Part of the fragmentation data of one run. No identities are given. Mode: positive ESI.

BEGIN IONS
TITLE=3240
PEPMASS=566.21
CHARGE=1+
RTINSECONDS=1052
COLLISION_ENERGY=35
207.17 333
225.08 999
289.27 53
325.01 92
369.18 233
385.75 97
386.92 162
437.99 47
467.76 86
485.39 183
486.34 233
500.90 102
522.58 139
530.93 117
538.40 84
547.78 261
548.79 103
557.22 75
END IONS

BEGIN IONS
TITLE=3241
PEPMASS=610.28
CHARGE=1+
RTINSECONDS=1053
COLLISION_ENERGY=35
174.22 31
195.10 147
236.18 72
348.23 27
365.23 110
366.19 47
368.22 117
369.23 30
397.27 999
398.28 270
434.17 26
436.17 149
437.24 34
448.21 968
449.18 263
577.30 233
578.31 91
592.25 33
END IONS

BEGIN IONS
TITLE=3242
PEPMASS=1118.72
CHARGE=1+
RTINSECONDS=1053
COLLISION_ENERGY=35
622.25 735
667.08 356
948.56 573
979.16 520
988.22 999
END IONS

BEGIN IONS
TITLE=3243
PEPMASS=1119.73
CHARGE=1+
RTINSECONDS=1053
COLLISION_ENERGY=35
437.03 375
1006.46 287
1030.89 999
END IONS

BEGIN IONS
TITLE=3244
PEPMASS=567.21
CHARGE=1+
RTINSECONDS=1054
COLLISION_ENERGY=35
207.15 385
208.05 211
225.04 999
226.00 746
270.62 103
324.73 180
325.94 283
386.44 396
387.52 410
485.32 227
486.96 371
498.84 116
531.28 465
532.13 183
540.37 180
549.18 462
550.03 394
555.60 109
END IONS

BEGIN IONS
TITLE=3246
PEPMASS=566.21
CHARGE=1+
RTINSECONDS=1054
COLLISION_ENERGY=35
175.24 59
191.92 59
195.13 92
207.20 438
225.15 999
314.12 58
319.21 53
325.08 185
352.33 26
386.11 384
485.31 33
512.36 35
521.81 40
525.20 31
530.54 67
538.34 26
547.60 26
548.66 265
END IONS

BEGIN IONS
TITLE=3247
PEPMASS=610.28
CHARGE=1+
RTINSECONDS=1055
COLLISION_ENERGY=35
174.25 25
192.07 21
195.10 149
236.17 64
348.31 22
365.21 110
366.18 48
368.16 115
397.23 999
398.22 252
434.21 35
436.11 145
437.21 30
448.19 928
449.22 223
577.27 231
578.29 108
592.18 44
END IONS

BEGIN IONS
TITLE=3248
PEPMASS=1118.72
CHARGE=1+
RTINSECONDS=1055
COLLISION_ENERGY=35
666.79 370
850.63 96
862.42 529
942.74 999
END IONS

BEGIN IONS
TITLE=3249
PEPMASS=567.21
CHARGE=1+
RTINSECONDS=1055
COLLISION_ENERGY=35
208.18 269
225.07 999
225.98 988
278.73 159
309.38 217
313.08 157
338.43 84
386.44 253
387.61 165
437.20 115
448.30 216
486.32 86
487.56 105
510.44 111
524.15 145
531.62 524
535.35 119
549.35 379
END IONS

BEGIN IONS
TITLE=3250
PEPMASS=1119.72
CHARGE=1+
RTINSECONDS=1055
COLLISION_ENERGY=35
680.59 999
1087.49 941
END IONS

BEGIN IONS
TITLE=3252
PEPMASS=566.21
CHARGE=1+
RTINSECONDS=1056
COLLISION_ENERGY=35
207.15 115
225.05 999
259.82 113
271.31 136
324.88 301
343.10 134
369.02 103
385.35 97
386.64 120
478.86 279
486.41 58
494.51 60
505.66 65
522.29 60
526.26 162
538.66 233
542.98 54
548.39 310
END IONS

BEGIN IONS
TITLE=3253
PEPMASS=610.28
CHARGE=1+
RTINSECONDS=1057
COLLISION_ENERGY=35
195.04 158
224.19 31
236.27 65
365.24 132
366.18 57
368.18 105
369.17 28
397.25 964
398.24 280
434.26 26
436.11 156
437.20 39
448.19 999
449.23 247
577.28 244
578.31 103
591.17 26
592.27 33
END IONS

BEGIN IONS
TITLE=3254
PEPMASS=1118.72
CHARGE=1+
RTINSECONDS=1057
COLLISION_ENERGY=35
609.15 957
761.58 999
END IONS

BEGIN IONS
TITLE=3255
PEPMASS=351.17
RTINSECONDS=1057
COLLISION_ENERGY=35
112.17 37
116.20 24
139.21 40
145.07 94
157.20 130
158.20 575
175.24 808
177.08 999
201.20 133
272.24 21
273.21 34
290.33 45
291.17 109
292.26 27
307.13 31
316.10 26
333.15 717
334.17 810
END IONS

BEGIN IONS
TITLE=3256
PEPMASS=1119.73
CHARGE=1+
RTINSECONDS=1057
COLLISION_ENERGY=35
627.18 450
907.62 344
1058.97 747
1087.16 999
END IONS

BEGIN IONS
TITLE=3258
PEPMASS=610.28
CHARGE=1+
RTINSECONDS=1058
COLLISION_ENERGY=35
174.16 29
195.10 155
224.18 24
236.13 73
365.27 141
366.25 49
368.19 121
369.23 24
397.20 999
398.24 287
436.11 139
437.28 39
448.21 994
449.21 254
577.27 250
578.30 97
591.26 27
592.19 43
END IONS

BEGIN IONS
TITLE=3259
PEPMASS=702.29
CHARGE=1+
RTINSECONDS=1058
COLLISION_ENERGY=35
219.15 999
226.71 289
236.80 138
314.89 117
325.18 67
327.10 122
409.37 79
487.15 61
519.26 72
522.66 109
549.28 127
596.15 58
629.41 112
642.81 82
680.36 228
683.66 60
684.29 147
685.39 85
END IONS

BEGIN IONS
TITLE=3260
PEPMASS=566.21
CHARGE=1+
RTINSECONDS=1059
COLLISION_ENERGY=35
175.22 206
207.22 748
224.99 258
303.35 217
322.52 221
341.05 166
354.08 155
372.26 479
386.56 132
432.65 620
436.41 222
453.76 354
462.31 999
502.97 180
506.24 115
526.22 116
531.08 299
548.71 469
END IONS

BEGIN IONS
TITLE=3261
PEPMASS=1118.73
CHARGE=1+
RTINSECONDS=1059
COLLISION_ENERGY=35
1103.18 999
END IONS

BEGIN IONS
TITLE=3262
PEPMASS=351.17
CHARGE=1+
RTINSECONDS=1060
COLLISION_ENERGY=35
112.23 43
139.16 42
145.13 94
157.21 135
158.20 539
175.18 820
177.17 999
201.20 135
236.22 21
272.25 21
273.07 18
290.43 39
291.24 113
292.19 41
307.28 24
316.15 20
333.09 617
334.14 814
END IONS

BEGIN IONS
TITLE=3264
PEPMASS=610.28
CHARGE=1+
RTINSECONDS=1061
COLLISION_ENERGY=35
174.19 23
195.14 158
224.18 24
236.24 65
365.29 137
366.28 53
368.22 117
369.27 26
397.26 975
398.27 267
434.25 29
436.19 133
437.31 30
448.24 999
449.20 257
577.29 239
578.31 99
592.36 33
END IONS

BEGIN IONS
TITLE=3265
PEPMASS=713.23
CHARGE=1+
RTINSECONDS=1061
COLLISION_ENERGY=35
244.18 283
291.34 316
337.70 190
408.82 984
484.37 999
499.39 162
524.38 199
551.31 184
577.20 83
580.58 316
581.85 465
629.65 203
649.53 304
654.70 129
677.33 519
695.35 475
696.51 411
END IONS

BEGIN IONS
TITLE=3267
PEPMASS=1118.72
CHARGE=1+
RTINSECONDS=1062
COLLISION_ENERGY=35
655.54 250
664.50 449
817.33 300
972.10 575
1087.56 999
1089.52 153
END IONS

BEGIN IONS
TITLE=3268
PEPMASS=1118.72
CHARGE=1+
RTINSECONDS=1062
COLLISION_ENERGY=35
666.66 972
1039.47 999
1074.60 956
END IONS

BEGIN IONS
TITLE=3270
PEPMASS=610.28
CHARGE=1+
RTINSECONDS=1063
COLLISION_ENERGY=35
174.08 26
195.02 175
236.14 74
365.24 105
366.22 59
368.23 118
369.29 34
397.27 969
398.31 308
434.28 37
436.15 138
437.17 47
448.21 999
449.23 307
577.31 240
578.33 94
591.29 24
592.28 42
END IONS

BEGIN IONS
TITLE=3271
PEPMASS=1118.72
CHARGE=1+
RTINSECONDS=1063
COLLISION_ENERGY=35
962.54 999
END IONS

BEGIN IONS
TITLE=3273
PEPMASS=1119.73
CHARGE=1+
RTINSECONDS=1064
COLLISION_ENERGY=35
778.36 712
957.56 999
986.54 365
1101.62 187
END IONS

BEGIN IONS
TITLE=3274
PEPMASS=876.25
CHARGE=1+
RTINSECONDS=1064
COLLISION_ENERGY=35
332.83 38
351.15 73
369.09 999
410.32 28
421.14 59
489.84 215
530.35 105
531.08 946
609.35 39
615.97 27
634.28 105
651.93 967
737.15 29
800.66 34
802.07 56
818.21 32
833.33 55
857.41 93
END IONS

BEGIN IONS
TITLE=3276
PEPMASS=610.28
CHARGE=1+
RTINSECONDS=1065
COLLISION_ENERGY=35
174.18 28
195.10 153
224.17 30
236.15 78
365.22 122
366.23 41
368.26 92
369.28 31
397.27 945
398.27 261
434.21 25
436.12 159
437.20 28
448.22 999
449.30 253
577.25 219
578.32 101
592.27 35
END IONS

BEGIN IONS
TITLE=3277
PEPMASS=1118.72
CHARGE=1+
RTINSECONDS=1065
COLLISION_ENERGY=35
629.63 795
874.81 999
957.68 168
1104.49 428
END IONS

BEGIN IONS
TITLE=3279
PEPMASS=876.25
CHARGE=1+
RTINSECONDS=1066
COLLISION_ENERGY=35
351.18 149
369.07 674
489.93 81
495.22 26
530.93 999
566.38 16
573.26 21
630.95 20
634.05 26
651.90 839
737.15 58
800.98 18
802.68 35
810.68 33
818.24 26
831.46 18
856.93 53
858.47 20
END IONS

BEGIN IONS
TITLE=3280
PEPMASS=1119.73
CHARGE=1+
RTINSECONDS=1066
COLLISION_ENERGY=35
883.54 999
1083.04 219
1091.46 400
END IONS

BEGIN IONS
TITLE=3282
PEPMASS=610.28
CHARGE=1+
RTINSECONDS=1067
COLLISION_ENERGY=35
174.20 35
195.20 145
224.15 27
236.14 65
365.25 98
366.19 37
368.15 125
369.21 37
397.23 999
398.25 305
434.17 25
436.18 138
437.16 29
448.24 891
449.26 238
577.25 210
578.34 97
592.32 36
END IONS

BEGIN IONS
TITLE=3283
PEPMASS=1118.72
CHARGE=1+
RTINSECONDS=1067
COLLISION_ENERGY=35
742.82 268
1069.41 999
1100.21 460
END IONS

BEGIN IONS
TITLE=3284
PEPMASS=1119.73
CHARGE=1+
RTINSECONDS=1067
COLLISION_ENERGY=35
910.54 883
1061.90 999
END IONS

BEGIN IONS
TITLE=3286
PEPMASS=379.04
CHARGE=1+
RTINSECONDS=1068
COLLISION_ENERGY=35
309.99 301
310.94 999
END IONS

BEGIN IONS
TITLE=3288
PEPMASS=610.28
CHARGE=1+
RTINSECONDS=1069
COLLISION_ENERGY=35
174.20 27
195.06 151
224.23 28
236.15 76
365.22 100
366.31 60
368.12 119
369.24 30
397.24 928
398.23 312
434.21 19
436.06 150
437.23 48
448.25 999
449.21 317
577.28 222
578.29 93
592.18 36
END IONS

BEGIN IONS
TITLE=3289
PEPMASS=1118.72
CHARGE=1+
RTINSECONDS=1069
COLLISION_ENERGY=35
666.48 575
820.33 545
1060.54 999
END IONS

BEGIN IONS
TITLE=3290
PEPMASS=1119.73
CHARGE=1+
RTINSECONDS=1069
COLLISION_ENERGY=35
609.37 999
648.64 326
683.32 448
1061.14 415
1091.46 385
1092.44 308
END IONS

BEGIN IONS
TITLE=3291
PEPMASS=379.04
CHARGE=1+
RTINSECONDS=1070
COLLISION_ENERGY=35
309.97 317
310.97 999
END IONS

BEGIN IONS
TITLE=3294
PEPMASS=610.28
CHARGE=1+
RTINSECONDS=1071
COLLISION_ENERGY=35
174.18 25
195.10 150
236.26 68
336.17 19
365.26 104
366.23 49
368.22 89
369.24 27
397.27 999
398.29 232
434.27 26
436.11 148
437.15 29
448.19 961
449.25 212
577.31 236
578.31 73
592.26 34
END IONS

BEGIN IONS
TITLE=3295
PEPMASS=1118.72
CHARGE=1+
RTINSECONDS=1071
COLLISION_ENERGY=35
613.25 433
690.37 195
874.49 999
971.43 704
END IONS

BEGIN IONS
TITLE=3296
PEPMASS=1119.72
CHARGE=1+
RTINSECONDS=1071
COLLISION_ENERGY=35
957.44 985
1078.09 999
END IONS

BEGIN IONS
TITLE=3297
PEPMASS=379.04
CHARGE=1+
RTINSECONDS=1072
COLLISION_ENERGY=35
310.04 401
310.95 999
END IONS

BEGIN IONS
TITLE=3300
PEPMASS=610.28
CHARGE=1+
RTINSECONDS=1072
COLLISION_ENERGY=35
195.13 136
196.16 26
236.25 85
365.25 104
366.25 47
368.30 99
369.31 25
397.24 928
398.23 311
434.18 28
436.13 155
437.27 33
448.23 999
449.22 287
577.26 208
578.29 126
591.24 25
592.21 43
END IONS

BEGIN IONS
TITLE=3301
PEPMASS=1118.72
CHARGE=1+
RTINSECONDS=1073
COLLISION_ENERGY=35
457.93 441
679.35 671
780.49 555
991.66 999
1091.66 787
END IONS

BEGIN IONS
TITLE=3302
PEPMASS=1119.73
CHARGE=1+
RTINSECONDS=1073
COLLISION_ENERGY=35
485.49 786
683.28 999
938.90 203
1078.56 272
END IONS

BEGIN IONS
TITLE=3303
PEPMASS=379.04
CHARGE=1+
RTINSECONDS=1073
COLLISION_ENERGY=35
310.04 342
311.00 999
END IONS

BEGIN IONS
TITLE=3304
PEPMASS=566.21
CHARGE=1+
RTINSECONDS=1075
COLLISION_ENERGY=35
174.06 78
192.35 67
225.21 344
309.32 67
348.10 100
352.15 117
368.35 64
396.32 66
416.97 67
500.88 117
502.41 89
505.59 115
507.12 999
527.22 62
531.11 64
537.32 61
548.75 296
562.51 79
END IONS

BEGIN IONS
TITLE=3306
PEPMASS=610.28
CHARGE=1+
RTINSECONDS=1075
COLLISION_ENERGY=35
174.13 27
195.12 152
224.16 31
236.19 72
365.24 120
366.27 58
368.24 104
369.22 24
397.24 993
398.27 288
434.25 51
436.13 158
437.20 24
448.20 999
449.29 239
577.26 239
578.24 102
592.28 31
END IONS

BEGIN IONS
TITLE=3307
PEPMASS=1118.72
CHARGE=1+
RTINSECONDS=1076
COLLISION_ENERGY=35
486.28 999
568.30 894
1076.80 642
END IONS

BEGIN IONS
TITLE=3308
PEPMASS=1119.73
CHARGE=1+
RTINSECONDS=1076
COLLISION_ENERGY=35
716.73 999
855.34 126
893.46 281
944.83 448
1101.37 405
END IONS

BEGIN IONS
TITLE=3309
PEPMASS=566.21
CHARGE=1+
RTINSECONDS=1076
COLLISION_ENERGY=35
176.84 210
207.42 178
221.84 200
224.64 142
253.18 117
281.50 95
348.31 231
369.03 91
370.50 266
396.29 194
441.55 148
443.90 243
447.42 86
455.86 404
506.55 718
507.37 898
548.26 999
559.53 191
END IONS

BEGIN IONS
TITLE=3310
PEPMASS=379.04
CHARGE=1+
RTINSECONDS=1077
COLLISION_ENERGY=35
309.97 320
310.96 999
END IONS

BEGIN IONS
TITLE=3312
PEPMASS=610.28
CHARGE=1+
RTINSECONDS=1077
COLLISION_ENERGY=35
174.28 32
195.09 161
224.15 32
236.18 79
365.20 137
366.20 52
368.22 113
369.28 34
380.19 28
397.21 964
398.28 331
434.11 27
435.64 28
436.30 129
448.24 999
449.21 294
577.26 208
578.37 121
END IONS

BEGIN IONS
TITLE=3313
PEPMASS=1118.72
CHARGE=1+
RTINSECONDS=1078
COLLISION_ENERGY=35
511.53 114
526.54 816
832.92 999
END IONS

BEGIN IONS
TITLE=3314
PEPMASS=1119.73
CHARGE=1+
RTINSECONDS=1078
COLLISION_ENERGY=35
671.44 601
811.79 267
833.93 131
1011.10 709
1079.02 236
1091.94 999
END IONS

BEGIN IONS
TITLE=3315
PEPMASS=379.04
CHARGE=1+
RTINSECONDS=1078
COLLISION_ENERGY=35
309.91 288
310.91 999
END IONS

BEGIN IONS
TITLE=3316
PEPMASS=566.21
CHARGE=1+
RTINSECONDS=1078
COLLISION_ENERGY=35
206.43 342
207.12 654
231.17 184
251.20 234
267.90 221
306.46 145
333.97 745
340.37 226
405.40 445
420.18 206
447.73 552
485.95 325
506.91 999
507.62 301
523.14 264
530.53 460
537.53 257
548.03 409
END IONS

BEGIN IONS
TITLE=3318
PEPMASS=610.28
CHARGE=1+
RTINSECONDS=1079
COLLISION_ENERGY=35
174.22 28
195.16 147
236.19 67
365.25 118
366.30 44
368.23 94
369.24 22
380.13 24
397.28 981
398.27 250
434.27 26
436.19 146
448.21 999
449.18 234
577.28 212
578.29 75
591.28 26
592.33 29
END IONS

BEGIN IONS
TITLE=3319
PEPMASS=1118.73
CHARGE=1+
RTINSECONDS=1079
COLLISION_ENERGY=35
609.12 248
671.43 234
833.57 593
886.42 490
932.27 434
1068.59 680
1086.64 718
1091.81 999
END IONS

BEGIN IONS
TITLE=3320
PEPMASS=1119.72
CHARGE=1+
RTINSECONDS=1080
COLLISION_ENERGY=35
671.04 318
732.84 491
907.47 276
931.09 766
1002.66 931
1052.87 999
1102.15 341
END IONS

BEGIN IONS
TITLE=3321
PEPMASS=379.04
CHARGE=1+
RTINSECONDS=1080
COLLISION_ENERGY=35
309.97 295
310.97 999
END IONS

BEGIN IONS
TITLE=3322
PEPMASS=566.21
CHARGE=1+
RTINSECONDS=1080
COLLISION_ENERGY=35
192.10 93
207.16 789
215.25 126
222.52 172
225.20 409
266.14 101
295.89 386
368.73 332
381.42 159
434.84 194
447.40 148
457.23 106
464.40 177
505.88 116
507.38 999
530.80 180
540.88 255
557.46 294
END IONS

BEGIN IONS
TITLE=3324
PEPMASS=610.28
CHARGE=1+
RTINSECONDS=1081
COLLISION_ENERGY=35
174.16 34
195.11 155
224.26 27
236.15 81
348.28 26
365.21 122
366.27 50
368.22 112
369.26 27
397.22 991
398.25 265
434.23 28
436.16 155
448.25 999
449.20 265
577.25 224
578.28 90
592.24 40
END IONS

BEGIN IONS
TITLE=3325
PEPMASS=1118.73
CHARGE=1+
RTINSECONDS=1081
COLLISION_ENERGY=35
666.35 221
667.19 96
750.50 117
986.48 221
1008.88 219
1060.04 999
1064.00 712
END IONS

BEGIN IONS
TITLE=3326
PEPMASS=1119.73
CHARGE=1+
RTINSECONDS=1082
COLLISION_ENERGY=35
701.03 96
833.42 287
956.90 125
1028.29 999
1036.92 325
END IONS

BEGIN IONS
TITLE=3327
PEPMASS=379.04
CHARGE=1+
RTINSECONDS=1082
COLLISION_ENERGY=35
310.05 417
310.97 999
END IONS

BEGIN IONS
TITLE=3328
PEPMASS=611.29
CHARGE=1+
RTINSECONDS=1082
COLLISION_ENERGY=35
195.13 158
196.09 87
236.17 64
365.24 62
366.17 123
368.20 53
369.24 103
397.27 460
398.23 983
399.33 247
436.22 59
437.16 138
448.17 370
449.19 999
450.28 349
578.30 284
579.32 140
593.29 50
END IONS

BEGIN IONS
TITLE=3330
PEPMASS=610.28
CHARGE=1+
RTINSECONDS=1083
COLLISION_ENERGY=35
195.11 158
236.19 75
365.21 119
366.18 50
368.22 96
369.27 33
380.14 22
397.24 999
398.25 261
413.32 22
434.08 22
436.16 121
448.25 998
449.30 257
577.26 256
578.26 98
591.29 21
592.24 34
END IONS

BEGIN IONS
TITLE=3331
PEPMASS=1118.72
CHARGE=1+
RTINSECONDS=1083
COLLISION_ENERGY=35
679.41 412
765.46 560
939.78 943
1076.50 999
END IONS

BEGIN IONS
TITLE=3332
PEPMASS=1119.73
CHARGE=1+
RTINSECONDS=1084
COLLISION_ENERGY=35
521.31 558
784.67 999
858.85 446
878.52 604
1075.83 642
END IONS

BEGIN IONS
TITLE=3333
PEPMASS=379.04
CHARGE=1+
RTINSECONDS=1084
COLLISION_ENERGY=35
309.99 299
310.96 999
END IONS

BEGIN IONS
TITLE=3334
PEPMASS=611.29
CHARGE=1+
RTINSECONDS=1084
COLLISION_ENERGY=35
195.13 138
196.19 61
236.17 72
365.26 69
366.20 100
368.21 62
369.28 90
397.27 407
398.27 923
399.30 196
436.38 66
437.23 96
448.20 385
449.20 999
450.28 250
578.27 314
579.35 114
593.24 37
END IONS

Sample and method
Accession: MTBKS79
